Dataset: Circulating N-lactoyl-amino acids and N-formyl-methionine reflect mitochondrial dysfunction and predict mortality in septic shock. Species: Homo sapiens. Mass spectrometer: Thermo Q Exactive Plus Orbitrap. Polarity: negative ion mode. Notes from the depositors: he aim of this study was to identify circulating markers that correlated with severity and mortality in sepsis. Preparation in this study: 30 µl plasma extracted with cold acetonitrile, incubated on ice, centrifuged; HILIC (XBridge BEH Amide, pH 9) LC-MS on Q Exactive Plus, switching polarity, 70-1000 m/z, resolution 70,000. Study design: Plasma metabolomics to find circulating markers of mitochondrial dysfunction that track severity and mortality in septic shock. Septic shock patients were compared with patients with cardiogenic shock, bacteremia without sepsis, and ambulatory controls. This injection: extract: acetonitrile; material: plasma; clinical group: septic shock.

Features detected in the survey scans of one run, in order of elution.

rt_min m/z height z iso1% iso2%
1.63 761.581 5.7e5 1 50 -
1.63 262.070 4.3e5 2 33 -
1.63 202.051 4.2e5 - - -
1.63 173.118 4.0e5 - - -
1.63 178.033 2.5e5 - - -
1.63 149.024 9.7e4 - - -
1.63 225.070 7.4e4 - - -
1.63 449.328 5.9e4 - - -
1.65 300.120 8.7e5 - - -
1.65 423.239 3.7e5 1 26 -
1.65 85.030 2.6e5 - - -
1.65 439.374 1.3e5 - - -
1.65 124.574 1.2e5 - - -
1.65 535.126 6.8e4 - - -
1.65 189.056 4.7e4 - - -
1.65 85.066 4.2e4 - - -
1.67 211.059 4.0e5 - - -
1.67 133.066 2.2e5 - - -
1.67 263.129 1.7e5 - - -
1.67 497.278 1.4e5 - - -
1.67 125.036 1.1e5 - - -
1.67 177.056 8.0e4 - - -
1.67 128.072 7.8e4 - - -
1.67 197.082 6.5e4 - - -
1.67 122.025 5.4e4 - - -
1.67 258.008 4.8e4 - - -
1.69 141.092 5.9e5 - - -
1.69 355.168 2.5e5 - - -
1.69 600.286 1.8e5 - - -
1.69 113.036 1.7e5 - - -
1.69 554.316 1.6e5 1 32 -
1.69 299.639 1.3e5 - - -
1.69 335.152 9.2e4 - - -
1.69 179.071 8.9e4 - - -
1.69 577.375 7.8e4 - - -
1.69 253.135 7.4e4 - - -
1.69 223.170 5.4e4 - - -
1.69 111.009 3.8e4 - - -
1.71 580.362 9.2e5 1 34 -
1.71 582.378 8.6e5 1 33 -
1.71 514.284 5.9e5 1 34 -
1.71 602.346 3.6e5 - - -
1.71 90.019 1.9e5 - - -
1.71 460.000 1.5e5 - - -
1.71 563.346 1.4e5 - - -
1.71 458.003 1.4e5 - - -
1.71 390.077 1.3e5 - - -
1.71 510.253 1.1e5 - - -
1.71 329.650 1.1e5 - - -
1.71 297.125 7.1e4 - - -
1.71 461.997 5.7e4 - - -
1.71 180.054 3.7e4 - - -
1.73 146.966 8.9e5 - - -
1.73 83.025 7.7e5 - - -
1.73 578.347 5.6e5 1 34 -
1.73 370.135 3.1e5 2 54 -
1.73 524.279 1.6e5 - - -
1.73 449.255 1.4e5 - - -
1.73 819.553 1.0e5 1 42 -
1.73 300.200 9.6e4 - - -
1.73 561.331 8.9e4 - - -
1.73 255.115 7.5e4 - - -
1.73 110.976 6.0e4 - - -
1.73 129.034 5.5e4 - - -
1.73 171.020 4.5e4 - - -
1.75 537.331 6.0e5 1 28 -
1.75 480.309 2.5e5 1 23 -
1.75 624.388 1.0e5 - - -
1.75 540.331 6.3e4 - - -
1.77 394.056 3.4e5 1 12 -
1.77 552.331 1.6e5 - - -
1.77 478.294 1.2e5 - - -
1.77 426.214 9.3e4 - - -
1.77 243.899 8.8e4 - - -
1.77 821.566 7.6e4 1 42 -
1.77 161.914 6.7e4 - - -
1.77 162.940 5.9e4 - - -
1.77 191.056 5.6e4 - - -
1.77 427.216 4.9e4 - - -
1.77 136.060 4.6e4 - - -
1.77 440.193 4.3e4 - - -
1.79 129.052 5.4e5 - - -
1.79 281.101 1.2e5 - - -
1.79 214.033 8.9e4 - - -
1.81 288.610 1.2e5 - - -
1.81 476.278 1.0e5 - - -
1.81 583.267 9.3e4 - - -
1.81 142.095 4.8e4 - - -
1.81 379.213 4.2e4 - - -
1.81 166.015 3.7e4 - - -
1.81 139.076 3.5e4 - - -
1.81 871.689 3.2e4 - - -
1.82 129.031 6.3e5 - - -
1.82 498.320 1.8e5 - - -
1.82 452.279 9.9e4 - - -
1.82 498.340 9.4e4 - - -
1.82 153.019 9.2e4 - - -
1.82 461.123 7.3e4 - - -
1.82 169.018 6.8e4 - - -
1.82 223.065 5.9e4 - - -
1.82 216.078 5.6e4 - - -
1.82 138.020 4.8e4 - - -
1.82 215.015 4.7e4 - - -
1.82 171.056 3.8e4 - - -
1.82 222.114 3.0e4 - - -
1.84 117.030 6.2e5 - - -
1.84 501.288 3.4e5 - - -
1.84 263.023 2.3e5 - - -
1.84 129.106 1.4e5 - - -
1.84 129.008 1.4e5 - - -
1.84 997.586 1.3e5 - - -
1.84 99.009 7.8e4 - - -
1.84 245.151 5.3e4 - - -
1.84 174.056 5.3e4 - - -
1.84 499.255 5.2e4 - - -
1.84 140.035 4.7e4 - - -
1.84 207.124 4.3e4 - - -
1.84 87.020 4.1e4 - - -
1.84 211.098 4.0e4 - - -
1.84 283.975 3.9e4 - - -
1.84 257.070 3.8e4 - - -
1.84 999.589 3.1e4 - - -
1.86 113.097 4.4e5 1 8 -
1.86 108.020 1.6e5 - - -
1.86 164.035 1.3e5 - - -
1.86 302.099 8.0e4 - - -
1.86 147.012 6.5e4 - - -
1.86 112.052 5.5e4 - - -
1.86 427.271 5.0e4 - - -
1.86 177.040 5.0e4 - - -
1.86 209.082 4.3e4 - - -
1.86 281.977 4.2e4 - - -
1.86 446.087 4.1e4 - - -
1.86 172.088 3.6e4 - - -
1.86 185.129 3.6e4 - - -
1.86 156.005 3.4e4 - - -
1.86 465.180 3.0e4 - - -
1.88 133.992 9.4e5 - - -
1.88 211.084 3.1e5 1 9 11
1.88 331.061 2.7e5 1 16 -
1.88 211.030 2.7e5 - - -
1.88 328.123 2.6e5 1 15 -
1.88 130.066 2.1e5 - - -
1.88 115.035 1.4e5 - - -
1.88 554.316 1.1e5 - - -
1.88 222.992 9.7e4 - - -
1.88 330.102 9.5e4 - - -
1.88 268.997 9.0e4 - - -
1.88 243.992 8.8e4 - - -
1.88 199.018 8.6e4 - - -
1.88 213.045 8.5e4 - - -
1.88 80.965 8.1e4 - - -
1.88 197.118 6.5e4 - - -
1.88 830.357 5.6e4 - - -
1.88 135.987 4.3e4 - - -
1.88 96.960 3.0e4 - - -
1.88 430.984 2.9e4 - - -
1.88 416.022 2.9e4 - - -
1.90 243.056 7.2e5 1 8 6
1.90 156.024 2.7e5 - - -
1.90 171.103 1.6e5 - - -
1.90 149.987 1.4e5 - - -
1.90 467.196 1.2e5 - - -
1.90 212.037 1.1e5 - - -
1.90 213.017 6.5e4 - - -
1.90 189.075 6.3e4 - - -
1.90 133.051 6.0e4 - - -
1.90 184.019 4.7e4 - - -
1.90 369.034 4.2e4 - - -
1.90 439.374 3.9e4 - - -
1.90 282.992 3.6e4 - - -
1.90 344.118 3.2e4 - - -
1.92 115.044 1.8e5 - - -
1.92 115.043 1.7e5 - - -
1.92 367.037 1.2e5 - - -
1.92 197.808 1.1e5 - - -
1.92 199.805 5.5e4 - - -
1.92 115.047 4.3e4 - - -
1.92 117.929 4.1e4 - - -
1.92 143.916 3.4e4 - - -
1.92 146.082 3.3e4 - - -
1.92 205.044 3.3e4 - - -
1.94 155.002 7.9e5 - - -
1.94 254.982 4.1e5 - - -
1.94 197.043 2.0e5 - - -
1.94 83.036 4.3e4 - - -
1.94 134.047 4.2e4 - - -
1.94 149.061 4.2e4 - - -
1.94 151.076 4.2e4 - - -
1.94 129.019 3.0e4 - - -
1.94 355.669 2.9e4 - - -
1.94 109.066 2.8e4 - - -
1.94 181.995 2.8e4 - - -
1.96 87.045 6.6e5 1 6 -
1.96 134.895 5.5e5 - - -
1.96 73.030 5.4e5 - - -
1.96 136.892 1.7e5 - - -
1.96 145.087 1.6e5 - - -
1.96 153.056 9.4e4 - - -
1.96 156.013 6.5e4 - - -
